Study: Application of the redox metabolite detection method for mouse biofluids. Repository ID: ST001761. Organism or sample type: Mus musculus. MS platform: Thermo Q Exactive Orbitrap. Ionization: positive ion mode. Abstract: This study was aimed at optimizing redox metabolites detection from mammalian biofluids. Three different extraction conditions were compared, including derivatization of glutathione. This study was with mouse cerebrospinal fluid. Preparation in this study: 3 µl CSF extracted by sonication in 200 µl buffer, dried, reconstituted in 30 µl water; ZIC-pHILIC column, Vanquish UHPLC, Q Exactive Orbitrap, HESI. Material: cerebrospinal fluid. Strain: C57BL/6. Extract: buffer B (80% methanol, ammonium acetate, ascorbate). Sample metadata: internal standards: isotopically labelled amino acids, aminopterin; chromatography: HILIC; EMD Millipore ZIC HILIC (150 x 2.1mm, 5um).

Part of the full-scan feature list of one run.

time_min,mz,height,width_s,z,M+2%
6.37,131.081,5.3e4,57,-,-
6.37,129.139,4.0e4,94,-,-
6.37,319.284,3.0e4,27,-,-
6.37,612.181,2.8e4,179,-,-
6.37,193.083,2.7e4,20,-,-
6.37,417.376,2.6e4,24,-,-
6.37,143.118,2.6e4,32,-,-
6.37,207.076,2.2e4,12,-,-
6.37,176.092,2.1e4,32,-,-
6.37,229.199,2.1e4,18,-,-
6.39,194.102,4.9e4,17,-,-
6.39,364.136,4.5e4,249,-,-
6.39,658.508,3.2e4,26,-,-
6.39,279.180,3.2e4,42,-,-
6.39,448.350,3.0e4,125,-,-
6.39,600.467,2.9e4,83,-,-
6.39,557.246,2.5e4,23,-,-
6.39,91.054,1.7e4,6,-,-
6.42,139.112,3.8e4,256,-,-
6.42,75.093,2.2e4,23,-,-
6.42,74.060,2.0e4,11,-,-
6.44,139.075,1.7e4,17,-,-
6.47,222.097,7.7e4,38,-,-
6.47,334.338,3.0e4,33,-,-
6.47,140.107,2.6e4,18,-,-
6.47,258.108,2.3e4,14,-,-
6.47,287.221,2.1e4,21,-,-
6.47,196.126,2.1e4,24,-,-
6.47,466.409,1.8e4,8,-,-
6.47,251.070,1.6e4,11,-,-
6.49,471.104,3.6e4,184,-,-
6.49,184.072,3.3e4,14,-,-
6.49,126.066,2.9e4,32,-,-
6.49,142.086,2.9e4,24,-,-
6.49,174.112,2.6e4,35,-,-
6.49,239.128,2.6e4,11,-,-
6.49,156.102,2.3e4,17,-,-
6.49,190.071,2.2e4,20,-,-
6.49,340.268,1.9e4,12,-,-
6.49,294.122,1.9e4,8,-,-
